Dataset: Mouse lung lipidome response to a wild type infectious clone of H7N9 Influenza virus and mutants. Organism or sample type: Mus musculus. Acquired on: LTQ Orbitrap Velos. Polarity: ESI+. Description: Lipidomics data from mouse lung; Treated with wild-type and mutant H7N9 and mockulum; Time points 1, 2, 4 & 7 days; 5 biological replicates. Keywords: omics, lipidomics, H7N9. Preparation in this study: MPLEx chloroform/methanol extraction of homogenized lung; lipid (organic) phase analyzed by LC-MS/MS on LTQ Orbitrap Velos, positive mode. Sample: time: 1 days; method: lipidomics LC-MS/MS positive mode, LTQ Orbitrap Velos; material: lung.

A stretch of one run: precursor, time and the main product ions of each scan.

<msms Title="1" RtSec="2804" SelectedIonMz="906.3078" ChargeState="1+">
<mz>266.9586 281.0002 341.0148 355.0813 429.1794 601.7566 627.6364 721.6260 745.7899 818.6191 831.8152 845.6332 847.3561 848.4551 870.5649 874.6082 887.6560 888.7137</mz>
<intensity>13 28 21 54 100 12 76 10 11 16 10 16 11 19 26 12 21 60</intensity>
</msms>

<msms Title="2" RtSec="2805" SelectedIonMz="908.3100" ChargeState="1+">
<mz>286.9686 355.1060 357.1340 371.1167 429.0868 431.1087 603.6510 628.5502 629.6268 647.4446 648.6224 726.6630 832.5632 849.6561 850.6257 872.4795 889.8080 890.4998</mz>
<intensity>44 30 20 22 23 33 87 51 25 34 21 33 32 22 24 21 43 100</intensity>
</msms>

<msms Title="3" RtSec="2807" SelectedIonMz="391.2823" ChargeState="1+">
<mz>71.1049 113.0563 148.9818 166.9622 260.9977 279.1068 373.2518</mz>
<intensity>10 32 95 22 21 100 12</intensity>
</msms>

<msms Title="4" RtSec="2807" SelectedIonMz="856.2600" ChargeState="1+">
<mz>124.9992 184.0723 769.4705</mz>
<intensity>8 100 3</intensity>
</msms>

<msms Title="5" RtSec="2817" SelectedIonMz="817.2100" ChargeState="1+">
<mz>183.9709 518.2707 630.5846 631.5609 632.6085 673.6461 674.7505 675.5586 676.5601 731.5580 732.5660 756.7839 757.5510 758.5642 772.6238 781.6526 798.6581 799.6710</mz>
<intensity>77 10 8 39 32 8 12 100 33 35 13 9 24 12 6 10 45 38</intensity>
</msms>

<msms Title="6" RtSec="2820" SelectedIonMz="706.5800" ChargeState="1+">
<mz>124.9994 184.0723 185.0761 186.0767 187.0803</mz>
<intensity>3 100 22 18 2</intensity>
</msms>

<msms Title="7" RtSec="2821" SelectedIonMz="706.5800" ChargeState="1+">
<mz>184.0193 185.0218 186.0324 186.9796 688.6094</mz>
<intensity>100 36 32 4 18</intensity>
</msms>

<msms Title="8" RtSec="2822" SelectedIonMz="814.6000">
<mz>184.0540 544.4334 627.5646 628.6106 629.5964 673.5636 674.4702 755.5051 756.5815 796.0380 796.7617</mz>
<intensity>8 6 7 12 93 100 2 4 24 2 5</intensity>
</msms>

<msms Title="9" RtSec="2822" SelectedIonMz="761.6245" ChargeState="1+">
<mz>184.0324 184.9907 504.2314 505.3002 523.4071 576.5394 589.7010 620.5911 621.7101 701.5894 702.5784 703.5303 718.5992 725.6554 726.7759 731.6797 743.5256 744.3984</mz>
<intensity>100 17 4 3 5 17 4 22 4 6 12 5 15 13 6 5 24 6</intensity>
</msms>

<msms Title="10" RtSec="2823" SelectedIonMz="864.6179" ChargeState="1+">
<mz>124.9990 146.9810 152.0058 184.0723 192.0722 207.9947 209.9374 219.1732 222.0129 237.0639 241.1551 251.7461 303.6876 370.1720 425.2432 588.3360 666.4418 806.5016</mz>
<intensity>5 5 29 100 2 3 3 20 4 3 19 2 2 49 2 24 3 55</intensity>
</msms>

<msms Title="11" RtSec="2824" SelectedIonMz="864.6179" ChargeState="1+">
<mz>183.9531 355.1244 665.6425 679.5751 723.6367 763.6350 779.6526 788.6227 801.6960 804.6416 805.7485 806.5564 807.2532 846.5292 847.5542</mz>
<intensity>4 5 5 17 3 6 7 3 2 6 10 100 2 14 3</intensity>
</msms>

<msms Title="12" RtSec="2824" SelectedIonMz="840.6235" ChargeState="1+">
<mz>183.9704 305.9633 321.9600 544.3480 570.4092 653.6124 654.6440 655.6038 656.5732 699.5743 755.5918 780.7090 781.5477 782.5940 808.5723 821.8975 822.7258 823.7227</mz>
<intensity>14 2 3 2 3 3 5 100 3 4 4 3 7 35 3 3 7 2</intensity>
</msms>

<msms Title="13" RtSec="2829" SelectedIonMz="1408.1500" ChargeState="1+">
<mz>685.7371 703.6569 704.6489 705.6437 718.6356 719.6062 886.7288 887.7288 888.7046</mz>
<intensity>2 58 100 56 4 2 27 66 50</intensity>
</msms>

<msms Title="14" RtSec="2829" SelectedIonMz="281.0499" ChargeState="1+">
<mz>221.1387 265.0187 266.9980 281.0500</mz>
<intensity>1 18 4 100</intensity>
</msms>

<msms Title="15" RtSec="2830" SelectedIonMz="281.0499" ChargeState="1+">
<mz>121.1322 123.1169 151.1447 163.1136 165.0481 179.1418 205.1996 206.2409 208.2243 217.1604 221.1552 222.1593 223.1841 237.2260 245.2081 253.2330 263.2551 264.2581</mz>
<intensity>3 6 6 5 6 8 4 3 4 3 59 3 15 3 21 8 100 7</intensity>
</msms>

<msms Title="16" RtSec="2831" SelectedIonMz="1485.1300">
<mz>685.6083 703.6400 704.6386 717.6240 781.8377 782.6652 796.6759 886.6884 964.9495 965.7142 966.6766</mz>
<intensity>3 54 3 3 5 86 9 2 8 100 3</intensity>
</msms>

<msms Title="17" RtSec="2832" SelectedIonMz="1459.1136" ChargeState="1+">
<mz>685.7323 703.6394 717.6803 756.6400 757.5413 770.6337 939.6692 940.5566</mz>
<intensity>2 57 4 88 3 10 100 2</intensity>
</msms>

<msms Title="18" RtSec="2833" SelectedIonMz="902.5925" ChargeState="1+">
<mz>319.1968 469.4404 513.4219 514.4824 603.5548 604.6448 642.7170 719.6858 725.5616 800.6008 826.6572 842.9122 843.6222 844.6815 866.6617 870.7094 884.5715 885.7517</mz>
<intensity>15 11 13 8 41 75 25 15 9 8 56 18 25 30 10 20 100 16</intensity>
</msms>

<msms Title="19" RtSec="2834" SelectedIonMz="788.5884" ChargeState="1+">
<mz>183.9684 550.4515 581.1825 603.5645 604.2249 647.5099 729.6145 730.5687 752.7416 769.7030 770.5812 771.6577</mz>
<intensity>30 2 3 100 4 63 8 14 2 2 15 2</intensity>
</msms>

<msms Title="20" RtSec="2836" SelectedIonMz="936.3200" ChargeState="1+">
<mz>239.2287 283.0444 631.5450 676.7631 726.6903 733.7069 740.7404 751.7819 761.6636 792.5626 848.4634 854.7103 876.5101 877.6642 878.5625 904.8397 917.8197 918.9115</mz>
<intensity>18 25 19 29 21 19 16 17 16 17 36 35 20 30 18 17 18 100</intensity>
</msms>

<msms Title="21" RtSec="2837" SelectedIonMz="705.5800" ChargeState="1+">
<mz>124.9991 184.0722 185.0759 186.0766</mz>
<intensity>3 100 25 11</intensity>
</msms>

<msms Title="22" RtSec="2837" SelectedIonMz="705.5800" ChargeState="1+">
<mz>184.0349 184.9932 186.0287 687.6111</mz>
<intensity>100 35 14 20</intensity>
</msms>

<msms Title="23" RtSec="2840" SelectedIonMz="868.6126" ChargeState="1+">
<mz>258.0964 324.3701 564.1482 611.5490 628.1892 629.6350 683.6206 725.7406 727.6482 767.6277 770.5806 781.5618 805.8109 809.6266 810.7279 823.6199 836.5405 850.5858</mz>
<intensity>72 19 17 100 31 17 86 28 13 29 25 16 14 31 20 13 17 68</intensity>
</msms>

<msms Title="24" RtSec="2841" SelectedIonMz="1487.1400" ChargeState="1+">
<mz>703.6606 704.6328 705.6615 730.6722 731.6206 756.6100 757.6418 782.5834 783.6445 784.7290 797.7408 798.7009 887.8381 965.6658 966.7343 967.6653 1428.1664 1437.2411</mz>
<intensity>33 55 22 5 8 7 6 44 85 48 8 5 5 36 100 84 5 8</intensity>
</msms>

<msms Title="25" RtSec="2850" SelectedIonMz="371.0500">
<mz>128.9935 147.0107 195.0461 203.1237 241.1843 259.1541 268.3146 269.0350 295.0168 310.9607 313.0335 325.3565 326.2737 329.0178 353.0841 354.2020 355.0994 362.4107</mz>
<intensity>12 12 23 3 13 41 6 4 16 11 3 4 3 100 33 5 65 12</intensity>
</msms>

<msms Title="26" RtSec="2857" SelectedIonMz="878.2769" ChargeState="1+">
<mz>266.9995 281.0680 297.1349 340.9927 355.0738 355.9192 371.0979 429.1269 445.1301 503.2191 519.1685 577.1447 695.6516 814.5725 815.2804 818.5361 819.6962 859.8051</mz>
<intensity>8 22 4 11 100 4 28 23 31 26 11 17 6 8 42 4 7 3</intensity>
</msms>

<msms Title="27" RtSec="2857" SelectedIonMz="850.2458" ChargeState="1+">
<mz>266.9879 280.9668 296.9612 341.0071 355.0060 371.0747 429.0351 445.0335 503.0860 512.3323 519.1212 576.9822 593.1275 799.0643 813.8492 815.1198 831.8867 832.6877</mz>
<intensity>5 17 3 8 68 21 25 22 24 4 8 15 5 3 5 100 4 3</intensity>
</msms>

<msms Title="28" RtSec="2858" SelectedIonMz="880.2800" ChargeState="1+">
<mz>267.1178 282.1495 355.0790 356.1392 357.0876 371.1450 373.2205 429.2015 446.1522 447.1822 503.2455 578.7933 636.6641 793.5792 816.5768 817.2183 820.6388 862.6385</mz>
<intensity>25 20 100 76 61 26 35 24 21 36 25 20 51 43 42 87 19 30</intensity>
</msms>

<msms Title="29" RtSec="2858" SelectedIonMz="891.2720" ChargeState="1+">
<mz>592.4598 611.7856 612.5071 696.2946 725.7052 745.7131 761.7201 799.7272 803.6516 805.5762 827.7749 830.7308 831.9169 833.4624 847.2417 861.4442 872.8684 873.8187</mz>
<intensity>19 29 22 26 73 23 19 21 22 28 51 19 32 33 23 22 100 73</intensity>
</msms>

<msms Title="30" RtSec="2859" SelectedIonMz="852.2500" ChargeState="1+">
<mz>184.1446 281.1030 355.1327 356.1054 357.1012 371.2421 429.2009 431.1271 445.1958 446.2415 447.0842 504.1081 505.2487 521.2167 578.3564 793.7509 817.1737 834.6359</mz>
<intensity>7 11 34 24 25 8 7 12 6 7 10 8 11 8 6 9 100 7</intensity>
</msms>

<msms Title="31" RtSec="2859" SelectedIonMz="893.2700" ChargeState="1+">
<mz>491.5545 564.2658 611.7849 627.5466 630.7414 637.3709 663.0066 707.6833 711.9003 725.6716 753.6545 806.5807 835.6157 845.7699 861.5598 862.3698 874.7820 875.8674</mz>
<intensity>18 23 19 23 29 37 15 19 18 31 20 30 21 20 22 17 20 100</intensity>
</msms>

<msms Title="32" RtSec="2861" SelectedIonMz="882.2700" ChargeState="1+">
<mz>184.0413 283.0454 355.1490 356.1263 357.0906 358.1986 359.0531 373.0733 505.0287 507.1971 637.6346 794.6398 795.6478 818.2380 819.1783 824.6267 863.6724 864.6733</mz>
<intensity>24 27 48 31 100 34 27 24 26 24 24 41 64 24 86 52 50 44</intensity>
</msms>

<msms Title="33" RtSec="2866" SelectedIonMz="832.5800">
<mz>183.9816 222.0591 266.9863 281.0199 355.0347 356.1689 429.1449 503.0776 592.3983 611.6863 647.5665 731.6034 745.5396 772.4061 773.5050 814.9075</mz>
<intensity>100 7 4 8 29 3 3 4 2 2 18 9 4 2 5 6</intensity>
</msms>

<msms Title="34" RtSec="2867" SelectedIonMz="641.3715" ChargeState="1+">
<mz>194.9618 203.1198 269.2691 283.2413 355.3783 543.6694 560.4757 565.4080 569.5162 578.5681 581.5267 582.6913 583.5189 595.7109 596.6113 622.7535 623.6489 624.5084</mz>
<intensity>100 10 8 8 74 11 7 7 11 24 18 8 18 8 19 22 40 23</intensity>
</msms>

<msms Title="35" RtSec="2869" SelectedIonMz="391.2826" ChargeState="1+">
<mz>71.0768 113.0687 148.9357 166.9356 233.1379 259.9561 261.0652 279.0666 373.3036 374.2734</mz>
<intensity>13 31 100 25 2 3 21 100 5 2</intensity>
</msms>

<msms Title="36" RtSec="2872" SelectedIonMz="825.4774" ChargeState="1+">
<mz>104.1066 146.9810 184.0723 206.0541 246.9057 288.9762 305.9790 540.4719 648.4692</mz>
<intensity>12 3 13 6 2 2 100 4 10</intensity>
</msms>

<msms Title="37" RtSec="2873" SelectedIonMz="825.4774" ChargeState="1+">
<mz>184.1029 289.9667 305.9932 306.9114 496.5064 565.3116 648.5033 654.6836 707.5862 708.5364 723.6155 730.4304 765.5066 766.5643 789.6993 806.9413 807.5804 808.5243</mz>
<intensity>4 5 100 4 7 4 4 5 18 3 16 4 7 4 7 6 46 7</intensity>
</msms>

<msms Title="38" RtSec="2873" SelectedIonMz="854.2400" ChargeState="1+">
<mz>124.9990 125.0408 146.9809 150.8151 163.9713 181.0269 184.0722 345.2834 363.7843 400.2078 608.3691 671.4936 673.7578 684.7076 725.3962 727.3138 786.9343 793.0416</mz>
<intensity>8 3 22 3 3 3 100 3 3 3 3 10 3 3 3 3 3 3</intensity>
</msms>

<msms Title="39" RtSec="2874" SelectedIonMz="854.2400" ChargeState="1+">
<mz>184.0528 355.0956 356.1503 357.1337 358.0786 373.1047 431.0229 603.3027 669.6848 671.5933 767.5988 772.6990 794.6663 795.5632 796.7506 819.0731 835.6597 836.6483</mz>
<intensity>7 4 4 5 3 3 2 2 9 22 3 2 12 100 4 26 3 17</intensity>
</msms>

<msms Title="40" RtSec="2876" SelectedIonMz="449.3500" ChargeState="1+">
<mz>99.0605 141.0690 142.0757 143.1153 148.9916 150.0532 289.1754 290.1600 291.1254 307.1404 308.1204 309.2083 389.3427 391.4188 404.3383 430.2614 431.3482 432.8797</mz>
<intensity>22 71 65 21 5 5 34 97 100 12 30 35 11 6 13 8 46 26</intensity>
</msms>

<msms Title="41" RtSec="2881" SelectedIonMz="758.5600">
<mz>184.0244 184.9904 185.9949 281.0220 341.0664 429.0746 503.1109 699.6439 740.5048</mz>
<intensity>100 26 9 15 4 10 16 3 3</intensity>
</msms>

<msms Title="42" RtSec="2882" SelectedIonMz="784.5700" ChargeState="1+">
<mz>184.0191 184.9913 186.0065 208.0391 563.7007 599.5575 643.6522 697.6440 724.6677 725.6169 726.6632 741.5920 766.5992 767.5811</mz>
<intensity>100 23 11 2 2 30 14 2 3 7 22 2 13 2</intensity>
</msms>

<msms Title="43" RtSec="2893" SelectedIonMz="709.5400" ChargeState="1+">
<mz>124.9991 184.0723 185.0759 186.0766 187.0803</mz>
<intensity>3 100 37 31 4</intensity>
</msms>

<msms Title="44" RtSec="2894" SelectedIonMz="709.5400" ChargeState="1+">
<mz>184.0146 185.0070 186.0043 187.0240</mz>
<intensity>100 44 34 5</intensity>
</msms>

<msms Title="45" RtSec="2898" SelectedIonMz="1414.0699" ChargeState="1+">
<mz>706.5873 707.6060 708.5874 720.6537 721.6176 722.6713 889.6733 890.6786 891.6915 1355.1343</mz>
<intensity>61 100 61 8 14 10 3 5 5 7</intensity>
</msms>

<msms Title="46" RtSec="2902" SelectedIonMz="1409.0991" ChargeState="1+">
<mz>703.6313 705.9897 706.6056 707.3253 717.6477 720.6588 886.9075 889.6678</mz>
<intensity>56 3 67 2 3 7 2 100</intensity>
</msms>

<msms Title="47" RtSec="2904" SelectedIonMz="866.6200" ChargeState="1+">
<mz>184.0726 365.2399 506.5241 563.8550 681.5914 683.6577 708.7936 728.6351 730.5956 779.5533 787.1652 790.6343 803.2040 804.0825 807.3917 808.5966 829.6437 848.6464</mz>
<intensity>45 9 9 10 100 11 11 22 13 9 14 12 11 18 40 53 10 60</intensity>
</msms>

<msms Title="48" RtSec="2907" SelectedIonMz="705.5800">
<mz>184.0979 184.9926 186.0877 524.4573 687.6113</mz>
<intensity>100 35 9 2 23</intensity>
</msms>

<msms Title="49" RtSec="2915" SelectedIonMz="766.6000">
<mz>183.9963 623.5447 624.6130 625.5836 661.5751 707.5040 708.6016 721.4724 748.4768 749.4739</mz>
<intensity>50 9 11 100 2 11 11 12 4 4</intensity>
</msms>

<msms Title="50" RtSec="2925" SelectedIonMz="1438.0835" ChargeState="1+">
<mz>706.6187 707.6926 720.6205 732.6189 733.5165 746.6606 889.6675 915.6641 1379.1782</mz>
<intensity>91 2 14 100 3 15 6 6 5</intensity>
</msms>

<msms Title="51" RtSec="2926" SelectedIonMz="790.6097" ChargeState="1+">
<mz>183.9810 526.3368 604.7050 605.5947 610.7045 649.5523 731.5875 732.5875 772.5531</mz>
<intensity>31 4 2 100 3 64 3 33 10</intensity>
</msms>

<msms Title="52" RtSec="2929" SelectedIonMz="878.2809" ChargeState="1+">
<mz>281.0536 355.0344 371.0907 429.1822 445.1391 503.1823 519.2827 577.1083 765.4083 766.4808 815.1356 818.5652 819.5906 821.4637 822.4954 823.7113 833.6250 860.6665</mz>
<intensity>17 88 19 29 21 14 6 9 8 9 46 19 14 57 100 6 13 10</intensity>
</msms>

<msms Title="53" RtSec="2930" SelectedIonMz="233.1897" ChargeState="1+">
<mz>113.1463 118.9546 123.1098 135.1034 146.0142 149.1905 161.1719 163.1284 170.1783 173.0024 175.1612 187.2011 189.1730 191.1624 205.1126 215.2076 216.1354 217.0470</mz>
<intensity>4 4 5 18 6 6 10 6 4 19 13 6 10 7 7 100 21 4</intensity>
</msms>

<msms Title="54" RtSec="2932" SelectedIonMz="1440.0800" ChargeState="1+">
<mz>706.5847 707.5806 708.5752 720.5994 721.6307 722.5795 732.5936 733.5905 734.5845 746.5941 747.5902 748.6504 889.5992 890.7469 891.6681 916.7008 917.7050 1381.1940</mz>
<intensity>55 90 51 7 12 6 61 100 61 8 13 9 2 6 5 5 5 10</intensity>
</msms>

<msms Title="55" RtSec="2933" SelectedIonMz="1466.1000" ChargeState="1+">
<mz>732.6545 733.6525 734.6180 746.6455 747.6392 748.6278 915.6522 916.7474 917.7848 1407.2189</mz>
<intensity>60 100 56 8 13 9 3 6 5 4</intensity>
</msms>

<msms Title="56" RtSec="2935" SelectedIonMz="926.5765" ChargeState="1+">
<mz>348.3591 480.4831 533.3469 540.2734 550.5088 552.5808 560.3373 566.4341 639.7296 666.5973 670.4778 718.7484 732.6400 826.7361 867.7847 868.8289 908.5781 909.8739</mz>
<intensity>17 14 27 15 39 25 23 15 14 13 29 13 28 22 72 14 100 16</intensity>
</msms>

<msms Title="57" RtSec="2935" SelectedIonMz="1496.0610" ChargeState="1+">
<mz>706.5657 707.9227 732.5854 746.7782 747.6661 748.6270 762.5732 764.5477 778.6346 790.6805 804.6510 817.9550 915.8302 1002.1119 1130.1718 1130.9882 1142.5861 1437.1646</mz>
<intensity>7 9 77 16 6 65 8 100 9 27 11 5 7 8 23 11 10 8</intensity>
</msms>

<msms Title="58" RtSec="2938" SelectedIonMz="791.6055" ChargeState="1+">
<mz>183.9712 185.0482 606.6593 607.5796 609.5396 623.5332 624.5236 650.6972 651.6293 732.6438 733.5431 734.6040 747.6954 774.5361 775.6378</mz>
<intensity>26 3 4 19 3 100 3 3 25 2 14 34 2 8 3</intensity>
</msms>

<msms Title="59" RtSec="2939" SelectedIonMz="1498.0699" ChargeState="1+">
<mz>692.5594 706.6392 732.6100 733.6948 734.6909 746.6228 748.7799 749.6532 750.6536 763.8868 765.6691 766.6418 780.5620 792.6042 1095.5632 1224.6515 1439.1447 1498.0552</mz>
<intensity>9 7 70 14 14 15 9 20 8 7 18 100 18 29 10 7 19 7</intensity>
</msms>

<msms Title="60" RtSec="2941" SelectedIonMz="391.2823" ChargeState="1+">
<mz>113.0912 148.9546 166.9554 261.0899 279.1112 373.4152</mz>
<intensity>29 100 20 18 98 4</intensity>
</msms>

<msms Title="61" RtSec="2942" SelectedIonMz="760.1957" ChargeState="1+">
<mz>184.0175 223.0628 266.9881 281.0137 341.0104 355.0581 355.9665 371.0924 371.9592 373.0302 429.1021 445.1254 476.3933 503.1126 505.1505 519.2125 700.6801 742.6749</mz>
<intensity>23 2 12 6 7 92 3 100 2 6 31 46 2 3 4 3 5 3</intensity>
</msms>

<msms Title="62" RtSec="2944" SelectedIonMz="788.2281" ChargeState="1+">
<mz>104.1066 120.9657 124.9991 164.0073 184.0722 185.0754 223.9101 355.0693 376.1450 624.5037 625.5095 645.4827 646.4861 647.4879 664.5024 744.4625</mz>
<intensity>2 20 2 27 100 4 2 2 2 22 3 5 73 19 3 9</intensity>
</msms>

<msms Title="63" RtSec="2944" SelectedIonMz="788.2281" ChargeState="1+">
<mz>184.0384 355.1314 371.1275 445.2103 581.1349 603.6350 645.5756 646.5593 647.5649 660.7174 664.6270 728.5283 729.6229 743.6112 744.5513 745.6283 769.7306 770.6306</mz>
<intensity>17 14 13 6 3 42 6 88 31 3 8 12 10 10 100 33 5 4</intensity>
</msms>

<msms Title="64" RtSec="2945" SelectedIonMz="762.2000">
<mz>184.0723 185.0759 223.0621 281.0488 285.0074 299.0595 355.0681 356.0687 357.0655 359.0275 361.0233 431.0862</mz>
<intensity>100 6 4 3 3 3 12 7 11 3 3 2</intensity>
</msms>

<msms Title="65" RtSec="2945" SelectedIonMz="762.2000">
<mz>184.0556 267.0679 355.0988 356.0836 357.0694 371.1240 372.1241 373.1298 429.1516 430.1481 431.1858 445.1151 446.1855 447.1373 577.6306 702.5996 703.6781 744.6064</mz>
<intensity>83 16 77 52 95 90 46 100 25 13 36 34 23 58 18 25 15 32</intensity>
</msms>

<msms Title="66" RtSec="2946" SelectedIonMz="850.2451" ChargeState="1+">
<mz>94.0275 120.0565 124.9979 148.9816 157.0700 184.0722 185.0756 291.2816 300.0123 301.0145 302.0078 306.6665 418.3329 476.3107 478.3266 717.9810 753.2372 759.3469</mz>
<intensity>3 3 4 3 3 100 11 3 12 7 71 3 4 33 21 3 3 4</intensity>
</msms>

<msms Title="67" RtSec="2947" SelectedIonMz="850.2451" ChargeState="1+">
<mz>281.1075 302.0474 341.0306 355.0700 445.2404 476.4206 477.3988 478.3456 479.4098 533.3499 534.3223 536.2988 577.1659 651.6705 790.6221 791.6354 815.2781 832.7694</mz>
<intensity>23 33 21 100 25 89 29 67 29 31 49 28 20 20 45 22 94 32</intensity>
</msms>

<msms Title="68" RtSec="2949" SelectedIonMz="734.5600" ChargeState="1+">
<mz>184.0360 185.0335 186.0305</mz>
<intensity>100 28 11</intensity>
</msms>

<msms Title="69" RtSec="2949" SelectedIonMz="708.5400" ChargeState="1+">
<mz>124.9992 184.0723 185.0760 186.0767</mz>
<intensity>3 100 25 12</intensity>
</msms>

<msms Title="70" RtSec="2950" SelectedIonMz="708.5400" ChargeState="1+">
<mz>184.0731 185.0670 186.0457</mz>
<intensity>100 31 15</intensity>
</msms>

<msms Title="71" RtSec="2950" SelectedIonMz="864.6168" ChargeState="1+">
<mz>355.0206 371.1981 505.0526 563.0314 579.1128 580.1501 603.6671 651.6887 653.2430 679.7445 752.3656 801.1969 802.5785 804.8186 806.6644 808.5984 829.1565 846.6198</mz>
<intensity>15 19 10 43 29 16 10 12 26 100 10 60 21 12 20 23 11 52</intensity>
</msms>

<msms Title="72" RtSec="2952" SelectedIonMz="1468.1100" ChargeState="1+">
<mz>124.9992 184.0723 185.0759 186.0766</mz>
<intensity>4 100 21 10</intensity>
</msms>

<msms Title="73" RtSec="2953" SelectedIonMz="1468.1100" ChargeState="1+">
<mz>732.6355 733.6659 734.6488 735.6233 736.6254 746.6654 747.6508 748.6965 749.7444 750.6478 916.7480 917.7175 918.7382 919.7552 1408.2219 1409.1689</mz>
<intensity>28 75 100 75 32 4 9 14 10 6 4 6 7 3 3 9</intensity>
</msms>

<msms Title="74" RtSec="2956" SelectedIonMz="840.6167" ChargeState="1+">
<mz>184.0426 627.5853 655.6157 656.5854 699.6510 755.5997 782.6113 804.9890 822.6782</mz>
<intensity>2 4 100 2 12 4 57 3 5</intensity>
</msms>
